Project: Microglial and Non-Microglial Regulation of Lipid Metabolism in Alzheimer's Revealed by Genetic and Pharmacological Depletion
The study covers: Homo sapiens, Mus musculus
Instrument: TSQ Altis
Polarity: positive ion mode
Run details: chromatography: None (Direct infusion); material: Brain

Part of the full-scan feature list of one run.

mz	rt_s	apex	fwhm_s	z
801.6	28	4.2e5	10	-
668.5	28	4.0e5	7	-
686.2	28	3.8e5	8	-
785.4	28	5.5e5	25	-
777.1	28	4.4e5	3	-
898.5	28	4.2e5	33	-
902.8	28	4.0e5	3	-
748.0	28	3.7e5	10	-
733.0	28	3.7e5	6	-
618.5	28	3.6e5	10	-
691.7	28	3.5e5	15	-
655.8	28	3.5e5	18	-
550.6	29	5.3e5	5	-
617.0	29	4.8e5	7	-
621.5	29	3.9e5	4	-
824.1	29	3.8e5	4	-
553.6	29	3.7e5	4	-
873.0	29	3.6e5	6	-
584.9	29	3.6e5	4	-
997.5	29	5.6e5	11	1
581.0	29	4.9e5	21	-
520.7	29	4.7e5	5	-
574.3	29	4.0e5	7	-
748.6	30	5.1e5	23	-
996.2	30	5.0e5	5	-
554.5	30	4.7e5	12	-
902.6	30	4.6e5	8	-
687.2	30	4.1e5	27	-
957.9	30	4.1e5	21	-
899.2	30	3.7e5	2	-
936.9	30	3.6e5	7	-
636.3	30	8.1e5	286	-
638.3	30	6.0e5	23	-
803.5	30	5.7e5	31	-
807.3	30	5.5e5	19	-
640.8	30	4.3e5	11	-
825.5	30	3.5e5	9	-
993.4	30	3.5e5	8	1
507.8	30	3.5e5	8	-
715.2	30	3.4e5	11	-
966.5	31	1.1e6	5	-
652.3	31	9.3e5	286	-
996.5	31	5.7e5	38	-
598.2	31	5.5e5	43	-
582.1	31	4.4e5	16	-
531.7	31	3.8e5	11	-
663.9	31	3.8e5	5	-
560.3	31	3.8e5	18	-
910.6	31	8.2e5	4	-
631.0	31	6.6e5	7	-
734.7	31	6.1e5	6	-
913.6	31	5.5e5	18	-
809.1	31	4.3e5	8	-
613.3	31	4.3e5	12	-
778.2	31	4.3e5	7	-
676.7	31	4.2e5	11	-
540.2	31	4.0e5	45	-
667.6	31	3.6e5	7	-
880.4	32	5.4e5	29	-
890.4	32	5.3e5	8	-
896.0	32	3.9e5	14	1
858.1	32	3.9e5	4	-
660.6	32	3.9e5	14	-
933.6	32	3.5e5	20	-
980.8	32	3.5e5	18	-
601.4	32	7.3e5	3	-
589.5	32	5.2e5	5	-
915.0	32	4.8e5	9	1
733.4	32	4.7e5	271	-
773.7	32	4.4e5	11	-
535.4	32	4.4e5	9	-
761.9	32	4.0e5	7	-
960.8	32	3.8e5	23	-
688.5	32	3.5e5	6	-
924.7	32	3.5e5	18	-
951.4	33	6.4e5	15	-
809.0	33	5.2e5	7	-
952.9	33	4.5e5	4	-
860.4	33	4.1e5	29	-
703.0	33	4.0e5	7	-
664.4	33	4.0e5	8	-
864.7	33	3.7e5	24	-
923.9	33	3.6e5	4	-
903.7	33	5.3e5	29	-
750.3	33	4.8e5	11	-
621.3	33	4.4e5	20	-
884.5	33	4.1e5	30	-
516.7	33	3.6e5	8	-
689.8	33	3.6e5	7	-
950.9	33	3.6e5	6	-
729.2	33	3.5e5	6	-
781.5	34	1.3e6	4	-
746.3	34	5.9e5	5	1
736.8	34	5.1e5	4	-
751.5	34	4.9e5	281	-
666.2	34	4.9e5	271	-
842.7	34	4.7e5	7	-
726.2	34	4.4e5	9	-
935.5	34	3.9e5	9	-
662.4	34	8.1e5	8	-
